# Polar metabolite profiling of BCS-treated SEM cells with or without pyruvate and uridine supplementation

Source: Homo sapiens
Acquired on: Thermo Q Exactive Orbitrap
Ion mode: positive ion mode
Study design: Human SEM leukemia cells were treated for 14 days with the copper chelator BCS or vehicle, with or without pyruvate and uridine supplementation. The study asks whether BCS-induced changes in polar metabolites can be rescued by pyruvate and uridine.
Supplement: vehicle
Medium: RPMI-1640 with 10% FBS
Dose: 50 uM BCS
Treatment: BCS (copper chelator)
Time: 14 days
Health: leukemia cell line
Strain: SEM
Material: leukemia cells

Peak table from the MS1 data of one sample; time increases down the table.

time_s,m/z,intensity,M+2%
481,192.086,2.0e5,-
481,297.092,5.1e4,-
481,201.123,3.8e4,-
482,202.082,9.1e4,-
482,329.060,8.2e4,-
482,118.122,7.4e4,-
482,351.041,6.4e4,-
482,173.164,5.0e4,-
484,173.092,5.0e5,-
484,156.101,1.7e5,-
484,367.091,1.2e5,-
485,249.107,3.9e5,-
485,161.164,1.7e5,-
485,440.940,6.9e4,-
485,380.146,6.1e4,-
487,221.112,1.1e5,-
487,213.123,8.4e4,-
488,112.075,6.8e4,-
490,205.190,2.9e5,-
490,178.122,2.0e5,-
490,159.185,1.9e5,-
490,244.128,1.8e5,-
490,721.500,1.4e5,-
490,130.086,1.3e5,-
490,311.107,1.1e5,-
490,167.045,1.1e5,-
490,469.274,9.7e4,-
490,295.112,7.9e4,-
490,209.003,7.9e4,-
490,137.034,7.1e4,-
490,786.591,4.5e4,-
490,309.039,4.4e4,-
491,148.096,3.1e5,-
491,185.055,3.0e5,-
491,151.029,2.8e5,-
491,154.044,2.2e5,-
491,359.037,1.6e5,-
491,362.084,1.4e5,-
491,74.023,1.0e5,-
491,147.022,9.9e4,-
491,174.062,8.1e4,-
491,304.050,7.3e4,-
491,229.042,5.5e4,-
491,434.332,5.4e4,-
491,351.026,5.0e4,-
491,404.058,4.9e4,-
491,184.180,4.2e4,-
491,377.109,4.1e4,-
491,252.049,3.8e4,-
493,247.078,2.6e5,-
493,331.042,1.8e5,-
493,213.015,1.4e5,-
493,224.112,1.2e5,-
493,256.092,7.7e4,-
493,164.994,7.4e4,-
493,284.196,6.6e4,-
493,234.997,5.2e4,-
493,115.050,5.2e4,-
494,247.128,5.4e5,-
494,194.117,2.1e5,-
494,390.112,2.0e5,-
494,303.048,1.6e5,-
494,214.071,1.4e5,-
494,326.087,1.2e5,-
494,248.076,5.2e4,-
496,203.102,3.1e5,-
496,180.086,2.0e5,-
496,399.085,8.7e4,-
497,122.096,4.8e5,-
497,413.060,2.2e5,-
497,366.113,2.1e5,-
497,298.092,2.1e5,-
497,140.070,2.0e5,-
497,515.088,1.7e5,-
497,250.050,1.5e5,-
497,305.109,9.5e4,-
497,212.104,7.9e4,-
497,127.050,6.5e4,-
497,313.174,6.0e4,-
499,292.114,5.3e5,-
499,106.086,5.1e5,-
499,186.076,4.8e5,-
499,253.103,3.6e5,-
499,227.102,3.0e5,-
499,569.059,2.8e5,-
499,291.020,2.8e5,-
499,270.147,2.3e5,-
499,350.119,1.4e5,-
499,158.081,1.3e5,-
499,349.086,1.2e5,-
499,150.076,1.1e5,-
499,279.117,1.1e5,-
499,178.071,1.1e5,-
499,276.070,9.6e4,-
499,207.086,9.3e4,-
499,306.995,8.7e4,-
499,339.045,8.4e4,-
499,155.010,7.1e4,-
499,391.078,6.7e4,-
500,132.065,5.6e5,-
500,173.055,5.5e5,-
500,232.081,5.1e5,-
500,305.000,4.8e5,-
500,237.107,4.7e5,-
500,360.966,4.0e5,-
500,293.037,3.7e5,-
500,168.076,3.1e5,-
500,810.126,3.0e5,-
500,240.071,2.8e5,-
500,195.061,2.6e5,-
500,245.065,2.6e5,-
500,84.044,2.3e5,-
500,300.993,2.3e5,-
500,245.112,2.2e5,-
500,255.118,2.1e5,-
500,645.012,2.1e5,-
500,215.054,2.0e5,-
500,366.974,1.9e5,-
500,160.024,1.8e5,-
500,322.007,1.8e5,-
500,356.959,1.8e5,-
500,165.075,1.8e5,-
500,194.102,1.8e5,-
500,641.005,1.7e5,-
500,262.999,1.6e5,-
500,129.054,1.6e5,-
500,214.098,1.6e5,-
500,514.053,1.5e5,-
500,138.055,1.5e5,-
500,257.047,1.5e5,-
500,384.148,1.5e5,-
500,85.028,1.5e5,-
500,226.074,1.4e5,-
500,228.097,1.4e5,-
500,294.081,1.4e5,-
500,212.084,1.3e5,-
500,354.082,1.3e5,-
500,229.956,1.3e5,-
500,244.081,1.2e5,-
500,130.061,1.2e5,-
500,658.061,1.2e5,-
500,605.059,1.2e5,-
500,230.045,1.2e5,-
500,89.107,1.1e5,-
500,147.076,1.0e5,-
500,112.039,1.0e5,-
500,270.117,1.0e5,-
500,238.091,9.9e4,-
500,139.075,9.1e4,-
500,554.051,9.1e4,-
500,100.039,9.1e4,-
500,332.059,9.1e4,-
500,172.096,8.9e4,-
500,227.183,8.8e4,-
500,111.044,7.9e4,-
500,117.113,7.9e4,-
500,213.094,7.6e4,-
500,274.066,7.0e4,-
500,116.107,5.6e4,-
500,156.984,5.3e4,-
502,391.051,5.4e5,-
502,283.048,5.3e5,-
502,501.052,5.2e5,-
502,497.058,5.2e5,-
502,307.064,4.3e5,-
502,442.057,3.9e5,-
502,250.091,2.7e5,-
502,164.055,2.7e5,-
502,90.055,2.6e5,-
502,389.054,2.1e5,-
502,178.034,1.8e5,-
502,261.060,1.7e5,-
502,289.030,1.6e5,-
502,155.045,1.5e5,-
502,231.144,1.4e5,-
502,552.057,1.3e5,-
502,79.007,1.2e5,-
502,219.061,1.2e5,-
502,193.047,1.1e5,-
502,119.034,1.0e5,-
502,553.058,1.0e5,-
502,175.023,1.0e5,-
502,211.169,9.9e4,-
502,113.023,9.6e4,-
502,329.046,9.5e4,-
502,118.013,9.0e4,-
502,167.033,9.0e4,-
502,273.069,8.7e4,-
502,88.063,8.6e4,-
502,153.090,8.2e4,-
502,656.064,7.8e4,-
502,505.046,7.7e4,-
502,123.099,7.6e4,-
502,383.215,7.2e4,-
502,160.060,7.2e4,-
502,129.138,6.7e4,-
502,78.785,6.6e4,-
502,207.049,6.5e4,-
503,130.050,5.6e5,-
503,111.007,5.5e5,-
